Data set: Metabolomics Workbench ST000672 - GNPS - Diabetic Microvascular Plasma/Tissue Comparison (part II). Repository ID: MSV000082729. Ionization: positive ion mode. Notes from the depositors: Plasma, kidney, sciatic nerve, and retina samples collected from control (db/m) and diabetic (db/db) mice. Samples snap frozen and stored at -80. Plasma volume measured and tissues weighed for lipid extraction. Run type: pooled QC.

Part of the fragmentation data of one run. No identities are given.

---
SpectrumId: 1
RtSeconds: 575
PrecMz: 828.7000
mz: [211.0956,531.4413,533.4574,557.4630,559.4753,571.4705,645.4839,769.4772,811.6783,828.6986]
intensity: [8,9,7,4,5,5,10,10,10,100]

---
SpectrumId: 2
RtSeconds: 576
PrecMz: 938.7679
mz: [88.1121,576.5040,577.5170,603.5283,623.5025,637.4904,639.4910,903.7481,921.7498,938.7751]
intensity: [3,3,11,3,7,3,3,2,8,100]

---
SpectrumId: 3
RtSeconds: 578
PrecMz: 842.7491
mz: [543.4388,545.4539,547.4708,571.4688,573.4849,575.4949,597.4855,599.4998,807.6857,825.6920]
intensity: [9,100,44,93,72,17,17,38,9,68]

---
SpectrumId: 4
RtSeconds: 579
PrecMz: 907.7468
mz: [59.0634,184.0745,599.4938,806.5667,806.6064,820.6183,822.6639,847.6735,890.6608,907.7427]
intensity: [4,1,1,13,2,2,14,1,1,100]

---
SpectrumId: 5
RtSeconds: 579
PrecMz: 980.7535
mz: [281.0485,291.2308,355.0670,429.0886,504.1104,655.4937,822.6496,945.7888,963.7230,980.7505]
intensity: [7,10,4,7,4,13,4,4,100,36]

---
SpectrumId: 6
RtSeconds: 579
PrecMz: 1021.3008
mz: [59.0633,184.0734,627.5330,671.4899,693.4669,926.8159,1018.4509,1021.2943]
intensity: [3,4,1,1,1,1,1,100]

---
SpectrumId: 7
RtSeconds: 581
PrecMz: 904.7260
mz: [559.4705,599.4995,605.5130,607.4666,822.6616,846.6601,846.6905,887.7100,887.7594,904.7311]
intensity: [7,11,2,5,12,1,2,4,2,100]

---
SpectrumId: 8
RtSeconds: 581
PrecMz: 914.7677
mz: [88.1141,551.5011,577.5143,599.5029,601.5150,603.5363,627.5269,879.7349,897.7488,914.7744]
intensity: [4,18,4,2,3,8,4,2,8,100]

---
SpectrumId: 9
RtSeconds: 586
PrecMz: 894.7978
mz: [547.4677,548.4722,549.4756,575.4888,595.4663,597.4832,599.5002,622.4869,623.4929,877.7202]
intensity: [12,28,24,10,9,100,63,9,18,72]

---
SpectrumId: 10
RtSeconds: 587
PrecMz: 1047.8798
mz: [184.0722,647.4969,719.4939,767.6326,791.6301,874.7008,1047.8734]
intensity: [11,1,1,1,2,2,100]

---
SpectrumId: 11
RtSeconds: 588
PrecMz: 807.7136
mz: [59.0633,184.0726,185.0761,536.4687,804.9713,807.7103]
intensity: [5,86,12,8,3,100]

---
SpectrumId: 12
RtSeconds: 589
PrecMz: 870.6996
mz: [571.4658,572.4728,573.4830,574.4872,575.4942,598.4867,599.4975,600.5027,601.5078,853.7185]
intensity: [23,28,100,21,30,12,58,13,21,69]

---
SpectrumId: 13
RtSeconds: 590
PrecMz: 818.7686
mz: [237.2211,519.4382,521.4534,545.4536,547.4684,549.4852,573.4847,575.5005,601.5167,801.6919]
intensity: [3,27,57,12,100,11,51,20,18,18]

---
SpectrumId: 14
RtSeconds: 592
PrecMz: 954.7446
mz: [88.1110,102.1284,609.4850,623.2947,867.6906,885.6737,937.6833,937.7386,951.7965,954.7399]
intensity: [2,12,10,2,3,2,3,5,2,100]

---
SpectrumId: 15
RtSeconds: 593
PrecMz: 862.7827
mz: [88.1133,235.0947,517.4639,549.4849,551.5029,589.4779,761.5776,845.7120,859.9877,862.7740]
intensity: [23,4,2,2,7,1,3,3,2,100]

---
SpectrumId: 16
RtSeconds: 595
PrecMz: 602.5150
mz: [88.1129,109.1144,212.1173,262.2448,262.2556,441.3796,584.5573,602.5166]
intensity: [23,1,3,1,4,2,3,100]

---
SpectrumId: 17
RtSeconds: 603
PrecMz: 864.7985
mz: [88.1136,196.0959,197.0792,519.4781,551.5018,577.5171,846.6903,847.7074,861.9700,864.7917]
intensity: [42,1,3,2,1,1,1,1,1,100]

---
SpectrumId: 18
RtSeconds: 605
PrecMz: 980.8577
mz: [100.1133,102.1281,341.0271,429.0840,650.5907,655.4923,945.7710,945.8356,963.7215,980.8524]
intensity: [1,18,1,1,1,1,1,1,8,100]

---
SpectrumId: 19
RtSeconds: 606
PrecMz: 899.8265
mz: [577.5087,599.5008,600.5043,601.5166,602.5190,603.5301,604.5312,626.5104,864.7468,882.7563]
intensity: [3,34,67,55,100,4,7,3,6,57]

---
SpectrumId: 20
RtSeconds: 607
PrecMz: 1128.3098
mz: [221.0829,281.0490,295.1043,341.0161,355.0689,415.0356,429.0872,503.1024,1111.2808,1128.3103]
intensity: [3,4,1,2,11,1,13,3,3,100]

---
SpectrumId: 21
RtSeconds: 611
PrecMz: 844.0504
mz: [184.0754,627.5255,825.8767]
intensity: [100,24,27]

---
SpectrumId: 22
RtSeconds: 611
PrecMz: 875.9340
mz: [575.4948,576.5010,577.5074,578.5106,600.5043,601.5080,602.5133,603.5236,604.5267,858.7490]
intensity: [55,93,100,85,24,53,62,32,32,68]

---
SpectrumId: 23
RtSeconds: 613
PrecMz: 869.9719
mz: [184.0719,523.4946,524.4689,571.4661,596.4633,624.5215,768.5347,782.5467,782.5933,852.6893]
intensity: [35,34,40,32,19,19,21,100,24,28]

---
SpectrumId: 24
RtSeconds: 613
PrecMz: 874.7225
mz: [574.4886,575.4977,576.5037,577.5088,578.5197,579.5230,600.5040,601.5104,603.5261,857.7462]
intensity: [35,96,80,100,19,19,50,82,36,69]

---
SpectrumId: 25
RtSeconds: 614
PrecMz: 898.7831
mz: [263.2363,339.2883,552.5035,599.4976,601.5132,603.5250,625.5110,863.7422,881.7502,898.7773]
intensity: [10,8,8,78,99,28,8,15,91,100]

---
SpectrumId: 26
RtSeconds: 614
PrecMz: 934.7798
mz: [102.1284,589.5146,613.5220,630.6157,637.5174,647.4984,649.5189,916.8567,917.7560,934.7746]
intensity: [4,14,1,2,2,2,2,1,4,100]

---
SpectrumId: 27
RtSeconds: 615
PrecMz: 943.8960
mz: [88.1136,89.1167,100.1135]
intensity: [100,10,3]

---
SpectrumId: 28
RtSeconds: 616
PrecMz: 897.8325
mz: [293.2253,311.2368,312.2398,313.2729,314.2764,551.5015,552.5044,623.5013,624.5038,880.7419]
intensity: [4,8,5,6,3,71,100,27,61,25]

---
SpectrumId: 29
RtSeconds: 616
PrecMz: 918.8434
mz: [88.1142,102.1292,915.9345,918.8427]
intensity: [25,1,1,100]

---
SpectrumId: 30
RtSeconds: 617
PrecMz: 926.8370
mz: [579.5240,601.5135,602.5197,603.5237,625.5135,626.5188,627.5250,628.5339,629.5384,909.7762]
intensity: [17,25,36,38,15,47,65,45,56,100]

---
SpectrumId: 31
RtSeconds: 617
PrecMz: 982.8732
mz: [100.1134,102.1289,601.5084,636.5435,637.5446,652.6029,653.6071,965.7467,979.7103,982.8677]
intensity: [2,13,1,2,2,1,1,2,1,100]

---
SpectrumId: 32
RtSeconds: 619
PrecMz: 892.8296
mz: [88.1137,311.2357,547.5059,595.5013,647.5051,875.7430,889.9760,892.8232]
intensity: [40,1,13,3,1,3,1,100]

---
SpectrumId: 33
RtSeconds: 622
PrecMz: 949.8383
mz: [197.0812,603.5273,604.5356,627.5321,628.5385,648.5070,649.5068,650.5211,652.5366,932.7632]
intensity: [14,67,100,14,26,20,10,22,16,47]

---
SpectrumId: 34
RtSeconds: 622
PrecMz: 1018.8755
mz: [88.1148,549.4919,575.5117,627.5435,702.4346,854.7234,958.7044,958.7335,1001.6972,1014.8412]
intensity: [63,12,17,25,8,9,15,20,100,8]

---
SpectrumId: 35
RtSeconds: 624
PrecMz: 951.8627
mz: [603.5305,604.5353,606.5487,649.5132,650.5181,651.5292,652.5356,653.5464,654.5487,934.7894]
intensity: [49,80,17,21,43,40,81,18,46,100]

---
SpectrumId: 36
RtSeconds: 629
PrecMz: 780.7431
mz: [184.0737,507.4736,509.4912,521.4549,535.5046,537.5215,549.4866,563.5383,763.7133,780.7402]
intensity: [18,100,70,25,71,47,11,22,26,82]

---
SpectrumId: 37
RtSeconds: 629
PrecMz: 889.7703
mz: [576.5049,589.5159,590.5193,591.5311,592.5337,601.5152,602.5193,603.5304,604.5345,872.7725]
intensity: [16,57,100,24,46,18,37,24,46,18]

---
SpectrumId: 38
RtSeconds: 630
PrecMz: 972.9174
mz: [88.1138,102.1288,577.5133,603.5315,969.7936]
intensity: [100,45,6,4,4]

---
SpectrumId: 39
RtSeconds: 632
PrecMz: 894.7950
mz: [88.1137,311.2393,549.5247,577.5258,578.5281,595.5068,609.5226,623.5340,807.5665,877.7593]
intensity: [100,5,76,3,4,10,7,3,5,13]

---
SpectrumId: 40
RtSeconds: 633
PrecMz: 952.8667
mz: [577.5159,603.5323,605.5475,607.5538,625.5156,651.5303,653.5463,655.5602,679.5608,935.7976]
intensity: [33,45,36,12,12,42,100,15,31,90]

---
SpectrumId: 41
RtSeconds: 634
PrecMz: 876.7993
mz: [265.2510,575.4981,577.5129,578.9048,579.0930,579.5250,603.5284,605.5396,859.7676,876.7925]
intensity: [8,34,100,8,8,19,94,21,22,70]

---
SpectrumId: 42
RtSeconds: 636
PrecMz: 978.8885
mz: [88.1131,603.5322,629.5451,631.5626,651.5318,653.5485,677.5474,679.5605,681.5808,961.8114]
intensity: [17,51,11,49,39,10,24,100,30,98]

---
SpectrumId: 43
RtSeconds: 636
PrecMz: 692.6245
mz: [161.1358,179.1783,220.2063,259.2376,260.2485,289.2788,369.3498,370.3543,371.3584,692.6199]
intensity: [3,2,3,2,4,2,41,100,57,41]

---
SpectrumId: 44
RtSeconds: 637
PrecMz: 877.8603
mz: [575.5007,576.5034,577.5147,578.5178,579.5309,580.5339,603.5308,604.5342,606.5493,860.7738]
intensity: [41,60,75,100,37,55,60,91,16,13]

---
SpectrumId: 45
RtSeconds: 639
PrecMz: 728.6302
mz: [175.1516,189.1640,287.2726,301.2883,313.2859,329.2436,383.3669,392.3041,711.5982,728.6336]
intensity: [3,3,6,21,5,3,100,3,9,52]

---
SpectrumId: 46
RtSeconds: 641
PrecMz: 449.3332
mz: [59.0630,88.1176,102.1256,150.0243,320.2060,366.1785,366.2091]
intensity: [100,20,14,5,16,26,13]

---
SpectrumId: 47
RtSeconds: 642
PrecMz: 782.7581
mz: [184.0731,509.4880,523.4668,537.5187,551.4980,565.5624,599.4915,723.4824,765.7271,782.7522]
intensity: [38,100,15,63,3,2,3,3,13,31]

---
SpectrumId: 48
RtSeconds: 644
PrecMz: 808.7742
mz: [184.0736,185.0763,509.4922,535.5047,537.5211,549.4902,563.5359,791.7396,791.7632,808.7753]
intensity: [26,5,11,100,65,20,14,5,8,48]

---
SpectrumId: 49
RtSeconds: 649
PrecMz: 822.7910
mz: [523.5048,537.5215,549.4934,549.5218,551.5070,551.5359,563.5345,577.5237,735.5715,805.7590]
intensity: [57,35,98,100,20,30,64,17,44,27]

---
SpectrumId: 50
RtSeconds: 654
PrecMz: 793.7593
mz: [184.0722,185.0767,537.5206,551.5049,565.5632,652.5323,734.6102,735.5674,791.0600,793.7587]
intensity: [51,6,100,13,4,23,2,6,4,7]

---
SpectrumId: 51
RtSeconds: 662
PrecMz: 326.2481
mz: [88.1137,127.0836,171.1231,182.1212,197.1284,207.1155,239.1517,291.1601,309.2280,326.2505]
intensity: [100,10,9,8,8,6,7,12,10,45]

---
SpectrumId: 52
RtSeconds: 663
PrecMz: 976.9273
mz: [88.1136,100.1149,577.5390,631.5760,631.6119,894.8318,937.8027,937.8268,959.9828,976.9158]
intensity: [6,3,1,1,3,2,4,2,1,100]

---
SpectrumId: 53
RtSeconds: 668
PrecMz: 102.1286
mz: [53.0060,57.0730,58.0677,59.9000,60.0474,60.0841,72.0827,74.0982,102.1286]
intensity: [1,1,13,1,42,43,2,9,100]

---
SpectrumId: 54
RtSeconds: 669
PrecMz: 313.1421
mz: [65.0446,88.1153,91.0572,105.0295,121.0244,149.0241,205.0848,269.0339,295.1959,313.1378]
intensity: [7,7,52,7,6,100,23,15,6,19]

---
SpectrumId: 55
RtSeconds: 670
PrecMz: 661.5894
mz: [184.0745,293.2524,661.5880]
intensity: [1,2,100]

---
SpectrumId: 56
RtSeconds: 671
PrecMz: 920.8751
mz: [521.4559,535.4713,575.4947,647.5933,649.6096,661.6171,663.6274,675.6211,776.5801,835.6616]
intensity: [16,23,14,46,100,14,24,28,13,15]

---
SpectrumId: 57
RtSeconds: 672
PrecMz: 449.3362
mz: [59.0633,88.1138,89.1178,102.1288,328.9901,354.9530,366.1773,367.1577,372.0950,449.3390]
intensity: [42,4,1,4,2,4,5,1,1,100]

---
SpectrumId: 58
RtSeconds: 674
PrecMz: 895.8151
mz: [550.4956,751.5736,778.6212,808.5833,810.6558,835.4897,835.6419,837.6646,837.6913,878.7302]
intensity: [24,16,18,100,21,24,33,41,22,16]

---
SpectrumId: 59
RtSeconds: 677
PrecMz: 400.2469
mz: [88.1135,102.1293,165.0894,271.1564,339.9341,339.9562,339.9971,383.2799,383.3583,400.2485]
intensity: [100,4,2,4,3,3,3,12,3,58]

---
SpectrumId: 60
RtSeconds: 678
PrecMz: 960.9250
mz: [547.4705,575.5020,603.5318,631.5665,659.5943,661.6111,663.6269,687.6265,689.6418,943.8613]
intensity: [3,95,14,5,9,33,100,75,26,4]
